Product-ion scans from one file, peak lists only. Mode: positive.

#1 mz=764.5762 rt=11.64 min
abundant [> 50 %]: 102.128 | less abundant [15–50 %]: 91.367 | low abundance [≤ 15 %]: 59.049,66.745,88.301,108.641,112.530,132.038,253.356

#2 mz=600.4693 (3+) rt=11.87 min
abundant [> 50 %]: 404.848 | less abundant [15–50 %]: 133.086,386.837,415.254 | low abundance [≤ 15 %]: 177.112,250.254,284.889,600.468,761.641,1526.654

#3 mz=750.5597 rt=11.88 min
abundant [> 50 %]: 88.112 | low abundance [≤ 15 %]: 672.475

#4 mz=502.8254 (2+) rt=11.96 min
abundant [> 50 %]: 284.889,386.837,404.848 | less abundant [15–50 %]: 88.112,164.930,368.827 | low abundance [≤ 15 %]: 266.878,306.872,364.851,382.864

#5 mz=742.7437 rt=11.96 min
abundant [> 50 %]: 528.776,546.792 | less abundant [15–50 %]: 510.765 | low abundance [≤ 15 %]: 67.882,124.876,283.326,476.949,503.498,515.108

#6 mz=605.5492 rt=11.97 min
abundant [> 50 %]: 605.548 | low abundance [≤ 15 %]: 172.190,250.206,276.758,392.292,444.120

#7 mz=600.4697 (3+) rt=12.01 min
abundant [> 50 %]: 404.848 | less abundant [15–50 %]: 133.086,386.837,415.254 | low abundance [≤ 15 %]: 177.112,284.890,306.868,382.868,484.809,502.830

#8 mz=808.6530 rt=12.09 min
abundant [> 50 %]: 195.036 | less abundant [15–50 %]: 264.269,614.626 | low abundance [≤ 15 %]: 62.030,62.962,109.120,116.968,283.992,307.339

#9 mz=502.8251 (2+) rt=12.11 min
abundant [> 50 %]: 284.889,386.837,404.847 | less abundant [15–50 %]: 88.112,164.930,266.877,368.827 | low abundance [≤ 15 %]: 288.857,306.872,382.864

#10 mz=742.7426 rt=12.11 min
abundant [> 50 %]: 528.777,546.788 | less abundant [15–50 %]: 510.767 | low abundance [≤ 15 %]: 102.950,147.996,219.023,361.036,408.817,426.830,448.804

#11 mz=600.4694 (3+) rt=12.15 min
abundant [> 50 %]: 404.848 | less abundant [15–50 %]: 133.086,386.837,415.253 | low abundance [≤ 15 %]: 164.929,177.112,284.889,416.589,600.470,1527.010

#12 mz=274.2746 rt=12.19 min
abundant [> 50 %]: 274.274 | low abundance [≤ 15 %]: 56.061

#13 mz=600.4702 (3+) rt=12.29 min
abundant [> 50 %]: 404.848 | less abundant [15–50 %]: 133.086,386.837,415.254 | low abundance [≤ 15 %]: 177.112,221.139,266.880,284.889,1535.413,1795.395

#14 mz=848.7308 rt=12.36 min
abundant [> 50 %]: 848.731 | less abundant [15–50 %]: 180.102 | low abundance [≤ 15 %]: 70.092,73.088,309.962

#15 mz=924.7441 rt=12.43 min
abundant [> 50 %]: 184.073 | low abundance [≤ 15 %]: 67.327,84.257,84.301,166.296,725.796

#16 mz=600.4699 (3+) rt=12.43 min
abundant [> 50 %]: 404.848 | less abundant [15–50 %]: 133.086,386.838,415.255 | low abundance [≤ 15 %]: 164.930,177.112,221.138,284.890,600.467,862.348

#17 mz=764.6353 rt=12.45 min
abundant [> 50 %]: 102.128 | less abundant [15–50 %]: 166.086,206.118,764.630 | low abundance [≤ 15 %]: 164.189,197.852,225.964,464.214,556.719,620.389

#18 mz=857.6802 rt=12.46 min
abundant [> 50 %]: 857.679 | low abundance [≤ 15 %]: 79.991,112.876,144.146,297.067,354.027,541.687,759.905

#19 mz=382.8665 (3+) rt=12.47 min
abundant [> 50 %]: 164.930,284.889 | less abundant [15–50 %]: 262.907,266.878 | low abundance [≤ 15 %]: 142.948,244.896,346.845,364.856

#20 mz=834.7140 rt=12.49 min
abundant [> 50 %]: 166.086,834.713 | less abundant [15–50 %]: 206.118 | low abundance [≤ 15 %]: 69.070,81.070,95.086,220.134,289.204,302.214,357.269

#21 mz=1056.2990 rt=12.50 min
abundant [> 50 %]: 355.070 | less abundant [15–50 %]: 112.962,119.154,148.917,149.046,281.051,299.062,353.228,356.071,359.027

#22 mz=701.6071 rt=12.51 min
abundant [> 50 %]: 701.606 | low abundance [≤ 15 %]: 59.050,69.040,153.870,167.864

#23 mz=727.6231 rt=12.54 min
abundant [> 50 %]: 727.623 | low abundance [≤ 15 %]: 71.060,125.914,346.184,527.825,546.304,594.217,660.241

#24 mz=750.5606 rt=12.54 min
abundant [> 50 %]: 88.112 | low abundance [≤ 15 %]: 615.599

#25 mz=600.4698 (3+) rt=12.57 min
abundant [> 50 %]: 404.848 | less abundant [15–50 %]: 133.086,386.837,415.254 | low abundance [≤ 15 %]: 177.112,284.890,377.172,502.826,600.469,1635.950

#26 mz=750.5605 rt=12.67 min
abundant [> 50 %]: 88.112 | low abundance [≤ 15 %]: 99.588,374.787

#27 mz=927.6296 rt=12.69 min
abundant [> 50 %]: 927.627 | less abundant [15–50 %]: 184.074 | low abundance [≤ 15 %]: 106.086,114.121,118.001,129.129,181.115,278.134,450.864

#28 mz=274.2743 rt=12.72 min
abundant [> 50 %]: 274.274 | low abundance [≤ 15 %]: 166.046

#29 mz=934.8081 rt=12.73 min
abundant [> 50 %]: 601.521 | less abundant [15–50 %]: 147.957,243.241,315.032,339.138,603.537,623.739,759.169

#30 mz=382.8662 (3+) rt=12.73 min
abundant [> 50 %]: 164.930,284.889 | less abundant [15–50 %]: 262.907,266.878 | low abundance [≤ 15 %]: 142.948,244.896,346.845,364.856,382.866

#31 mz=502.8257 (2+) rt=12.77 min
abundant [> 50 %]: 284.889,386.837,404.848 | less abundant [15–50 %]: 88.112,164.930,266.878,368.827 | low abundance [≤ 15 %]: 306.871

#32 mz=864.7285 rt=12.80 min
abundant [> 50 %]: 196.097 | low abundance [≤ 15 %]: 75.000,197.081,303.190

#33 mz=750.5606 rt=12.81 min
abundant [> 50 %]: 88.112 | low abundance [≤ 15 %]: 202.999,475.858

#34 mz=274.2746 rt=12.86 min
abundant [> 50 %]: 274.274 | low abundance [≤ 15 %]: 88.075,172.166

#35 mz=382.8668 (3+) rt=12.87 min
abundant [> 50 %]: 164.930,284.889 | less abundant [15–50 %]: 262.907,266.878 | low abundance [≤ 15 %]: 142.948,244.896,346.845,364.854,382.864

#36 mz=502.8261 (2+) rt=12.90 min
abundant [> 50 %]: 284.889,386.837,404.848 | less abundant [15–50 %]: 88.112,164.930,266.878,368.826 | low abundance [≤ 15 %]: 91.367,306.871,382.865

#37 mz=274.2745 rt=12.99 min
abundant [> 50 %]: 274.274 | low abundance [≤ 15 %]: 234.896

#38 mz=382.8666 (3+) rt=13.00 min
abundant [> 50 %]: 164.930,284.889 | less abundant [15–50 %]: 262.907,266.878 | low abundance [≤ 15 %]: 142.948,244.896,346.845,364.856

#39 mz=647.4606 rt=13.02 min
abundant [> 50 %]: 647.459 | low abundance [≤ 15 %]: 92.993,441.294,642.866

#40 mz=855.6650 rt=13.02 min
abundant [> 50 %]: 855.663 | low abundance [≤ 15 %]: 92.916,92.986,217.278,224.858,636.237

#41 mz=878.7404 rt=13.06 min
abundant [> 50 %]: 86.126,88.605,104.120,105.177,106.515,133.401,152.944

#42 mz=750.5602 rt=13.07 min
abundant [> 50 %]: 88.112 | low abundance [≤ 15 %]: 461.293,656.819,708.353,743.543

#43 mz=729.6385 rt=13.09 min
abundant [> 50 %]: 729.639 | low abundance [≤ 15 %]: 59.918,165.948,176.801,253.179,445.821,506.773,654.266,704.129

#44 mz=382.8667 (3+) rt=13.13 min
abundant [> 50 %]: 164.930,284.889 | less abundant [15–50 %]: 262.907,266.878 | low abundance [≤ 15 %]: 142.948,244.896,346.845,364.855,382.863

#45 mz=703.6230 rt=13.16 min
abundant [> 50 %]: 703.621 | low abundance [≤ 15 %]: 78.000,86.103,184.072,207.848

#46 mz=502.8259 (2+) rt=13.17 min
abundant [> 50 %]: 284.889,386.837,404.848 | less abundant [15–50 %]: 88.112,164.930,266.878,306.871,368.827 | low abundance [≤ 15 %]: 91.366,404.798

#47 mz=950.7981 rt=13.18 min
abundant [> 50 %]: 88.112 | low abundance [≤ 15 %]: 95.936,119.031,301.888,377.890,467.441,525.301

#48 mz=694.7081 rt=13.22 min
abundant [> 50 %]: 676.693 | low abundance [≤ 15 %]: 54.938,80.876,82.019,157.080,308.328,312.328,326.342

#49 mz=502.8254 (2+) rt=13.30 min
abundant [> 50 %]: 284.889,386.838,404.847 | less abundant [15–50 %]: 88.112,164.930,266.878,368.826 | low abundance [≤ 15 %]: 102.900,288.860,306.870

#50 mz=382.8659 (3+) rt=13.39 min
abundant [> 50 %]: 164.930,284.889 | less abundant [15–50 %]: 262.907,266.878 | low abundance [≤ 15 %]: 142.948,244.896,346.845,364.857,382.866

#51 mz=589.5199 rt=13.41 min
abundant [> 50 %]: 589.526 | less abundant [15–50 %]: 81.070,95.086 | low abundance [≤ 15 %]: 300.687

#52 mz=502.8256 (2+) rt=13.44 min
abundant [> 50 %]: 284.889,386.837,404.848 | less abundant [15–50 %]: 88.112,164.930,266.878,368.827 | low abundance [≤ 15 %]: 262.908,306.871

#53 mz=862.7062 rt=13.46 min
abundant [> 50 %]: 88.112,196.097 | less abundant [15–50 %]: 862.706 | low abundance [≤ 15 %]: 63.087,87.925,327.716,462.524,550.751,719.436,787.597

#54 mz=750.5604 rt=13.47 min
abundant [> 50 %]: 88.112 | low abundance [≤ 15 %]: 701.998

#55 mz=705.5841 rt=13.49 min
abundant [> 50 %]: 705.583 | low abundance [≤ 15 %]: 52.903,443.383,464.694,471.396,475.052

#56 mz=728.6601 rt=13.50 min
abundant [> 50 %]: 82.951,380.217,542.588,596.202

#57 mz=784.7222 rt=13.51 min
abundant [> 50 %]: 102.128 | low abundance [≤ 15 %]: 81.280,85.101,152.486

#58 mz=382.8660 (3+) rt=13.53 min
abundant [> 50 %]: 164.930,284.889 | less abundant [15–50 %]: 262.907,266.878 | low abundance [≤ 15 %]: 142.948,244.896,346.844,364.855

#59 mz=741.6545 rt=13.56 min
abundant [> 50 %]: 59.061 | low abundance [≤ 15 %]: 70.962,537.220,539.611

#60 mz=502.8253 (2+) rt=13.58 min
abundant [> 50 %]: 88.112,284.889,386.837,404.848 | less abundant [15–50 %]: 164.930,266.879,368.825 | low abundance [≤ 15 %]: 288.861,306.872,348.655

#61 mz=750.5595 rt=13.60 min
abundant [> 50 %]: 88.112 | low abundance [≤ 15 %]: 91.368,99.275,179.753,497.302,525.798

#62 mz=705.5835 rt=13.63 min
abundant [> 50 %]: 705.584 | low abundance [≤ 15 %]: 151.148,185.121,215.954,221.228,241.021,275.180,466.878

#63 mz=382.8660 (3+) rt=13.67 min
abundant [> 50 %]: 164.930,284.889 | less abundant [15–50 %]: 262.907,266.878 | low abundance [≤ 15 %]: 142.948,244.897,346.844,364.854

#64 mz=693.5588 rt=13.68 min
abundant [> 50 %]: 325.213,693.555 | low abundance [≤ 15 %]: 80.103,172.144,380.872,498.112,542.482

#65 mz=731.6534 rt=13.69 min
abundant [> 50 %]: 731.650 | low abundance [≤ 15 %]: 59.049,77.024,184.074,228.903

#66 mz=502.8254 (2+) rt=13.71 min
abundant [> 50 %]: 284.889,386.837,404.848 | less abundant [15–50 %]: 88.112,164.930,266.878,368.827 | low abundance [≤ 15 %]: 262.907,306.871,382.865

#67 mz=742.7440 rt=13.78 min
abundant [> 50 %]: 528.777,546.789 | less abundant [15–50 %]: 510.768 | low abundance [≤ 15 %]: 165.831,384.762,408.818,527.696,577.220

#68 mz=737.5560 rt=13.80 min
abundant [> 50 %]: 737.556 | low abundance [≤ 15 %]: 62.980,74.097,295.857,313.669,604.698

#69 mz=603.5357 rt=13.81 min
abundant [> 50 %]: 603.529 | less abundant [15–50 %]: 67.054,83.085,145.028,187.970,299.066,332.819,369.158 | low abundance [≤ 15 %]: 150.891,227.900

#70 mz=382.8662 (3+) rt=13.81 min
abundant [> 50 %]: 164.930,284.889 | less abundant [15–50 %]: 262.907,266.878 | low abundance [≤ 15 %]: 142.948,244.896,346.844,364.854,382.867

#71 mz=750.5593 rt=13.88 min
abundant [> 50 %]: 88.112 | low abundance [≤ 15 %]: 383.219,548.829

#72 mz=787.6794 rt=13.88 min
abundant [> 50 %]: 787.679 | low abundance [≤ 15 %]: 90.972,95.095,165.894,166.193,202.141,269.194,559.465

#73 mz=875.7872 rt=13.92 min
abundant [> 50 %]: 91.367,591.596 | less abundant [15–50 %]: 114.701,114.709,849.144,851.598

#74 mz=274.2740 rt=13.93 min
abundant [> 50 %]: 274.274 | low abundance [≤ 15 %]: 174.182,256.263

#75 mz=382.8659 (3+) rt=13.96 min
abundant [> 50 %]: 164.930,284.889 | less abundant [15–50 %]: 262.907,266.878 | low abundance [≤ 15 %]: 142.948,244.896,346.845,364.855

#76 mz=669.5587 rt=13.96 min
abundant [> 50 %]: 669.557 | less abundant [15–50 %]: 301.213 | low abundance [≤ 15 %]: 59.050,104.977,213.101,243.904,321.931,589.869

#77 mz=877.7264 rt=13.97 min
abundant [> 50 %]: 877.727 | low abundance [≤ 15 %]: 84.083,153.032,162.839,332.147,595.460,597.477

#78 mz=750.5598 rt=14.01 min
abundant [> 50 %]: 88.112 | low abundance [≤ 15 %]: 59.050,91.368

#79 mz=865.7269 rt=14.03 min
abundant [> 50 %]: 865.727 | low abundance [≤ 15 %]: 88.112,218.214,395.460

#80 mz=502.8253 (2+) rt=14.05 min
abundant [> 50 %]: 284.889,386.837,404.848 | less abundant [15–50 %]: 88.112,164.930,266.878,368.827 | low abundance [≤ 15 %]: 262.906,306.871,382.865

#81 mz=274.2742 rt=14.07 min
abundant [> 50 %]: 274.274 | low abundance [≤ 15 %]: 157.738,203.699

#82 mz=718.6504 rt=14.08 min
abundant [> 50 %]: 87.923,92.019,152.908,210.085,230.269,274.734,566.153

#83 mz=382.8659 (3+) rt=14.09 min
abundant [> 50 %]: 164.930,284.889 | less abundant [15–50 %]: 262.907,266.878 | low abundance [≤ 15 %]: 142.948,244.896,346.845,364.855,382.864

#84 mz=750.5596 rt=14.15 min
abundant [> 50 %]: 88.112 | low abundance [≤ 15 %]: 78.057,121.848,732.757

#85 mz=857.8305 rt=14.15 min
abundant [> 50 %]: 206.194,602.513,846.091

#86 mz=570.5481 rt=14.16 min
abundant [> 50 %]: 570.546 | low abundance [≤ 15 %]: 71.086,81.070,85.101,87.925,89.060,95.086,225.223,272.297,427.180

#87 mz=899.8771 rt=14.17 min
abundant [> 50 %]: 88.112

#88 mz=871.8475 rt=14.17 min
abundant [> 50 %]: 150.187,347.311,545.253,575.022,768.372

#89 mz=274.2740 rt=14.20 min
abundant [> 50 %]: 274.274 | low abundance [≤ 15 %]: 166.427,193.329,204.220

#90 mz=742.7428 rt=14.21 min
abundant [> 50 %]: 528.778,546.789 | less abundant [15–50 %]: 510.766 | low abundance [≤ 15 %]: 59.049,94.912,217.243,220.976,270.846,426.830

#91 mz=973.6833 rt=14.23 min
abundant [> 50 %]: 142.948 | less abundant [15–50 %]: 853.718 | low abundance [≤ 15 %]: 88.112,504.776,534.406,690.656,847.231,896.270,902.332

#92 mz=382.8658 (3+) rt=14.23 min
abundant [> 50 %]: 164.930,284.889 | less abundant [15–50 %]: 262.907,266.878 | low abundance [≤ 15 %]: 142.948,244.897,346.845,364.856,382.865

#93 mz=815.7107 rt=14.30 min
abundant [> 50 %]: 815.711 | low abundance [≤ 15 %]: 180.837,184.074,537.488,551.507,559.469,597.082,802.350

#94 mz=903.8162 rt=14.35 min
abundant [> 50 %]: 553.769,603.523,604.531,621.600

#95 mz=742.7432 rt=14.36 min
abundant [> 50 %]: 528.779,546.791 | less abundant [15–50 %]: 510.768 | low abundance [≤ 15 %]: 59.049,153.917,426.830,460.735

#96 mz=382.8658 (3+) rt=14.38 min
abundant [> 50 %]: 164.930,284.889 | less abundant [15–50 %]: 262.907,266.878 | low abundance [≤ 15 %]: 142.948,244.896,346.845,364.855,382.866

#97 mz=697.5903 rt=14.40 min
abundant [> 50 %]: 329.244,697.591 | low abundance [≤ 15 %]: 59.049,122.967,148.015

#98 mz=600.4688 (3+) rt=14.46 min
abundant [> 50 %]: 404.848 | less abundant [15–50 %]: 133.086,386.837,415.255 | low abundance [≤ 15 %]: 177.112,221.139,284.889,502.825,600.466,843.917

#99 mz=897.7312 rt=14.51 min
abundant [> 50 %]: 207.121,325.202,650.681,897.738

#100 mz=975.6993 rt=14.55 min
abundant [> 50 %]: 142.948 | less abundant [15–50 %]: 88.112,855.740 | low abundance [≤ 15 %]: 89.115,117.119,157.908,396.066,447.881,621.615,706.500

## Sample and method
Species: Homo sapiens
MS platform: Thermo Q Exactive Orbitrap
Study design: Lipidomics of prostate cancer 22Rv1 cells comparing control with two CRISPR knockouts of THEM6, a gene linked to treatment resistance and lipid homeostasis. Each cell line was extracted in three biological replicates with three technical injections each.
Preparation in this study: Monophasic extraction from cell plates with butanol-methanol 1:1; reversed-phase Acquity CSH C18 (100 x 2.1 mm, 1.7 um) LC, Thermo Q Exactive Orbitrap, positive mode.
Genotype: THEM6 knockout 2 (CRISPR)
Extract: butanol-methanol 1:1
Material: prostate cancer cells
Strain: 22Rv1
Title: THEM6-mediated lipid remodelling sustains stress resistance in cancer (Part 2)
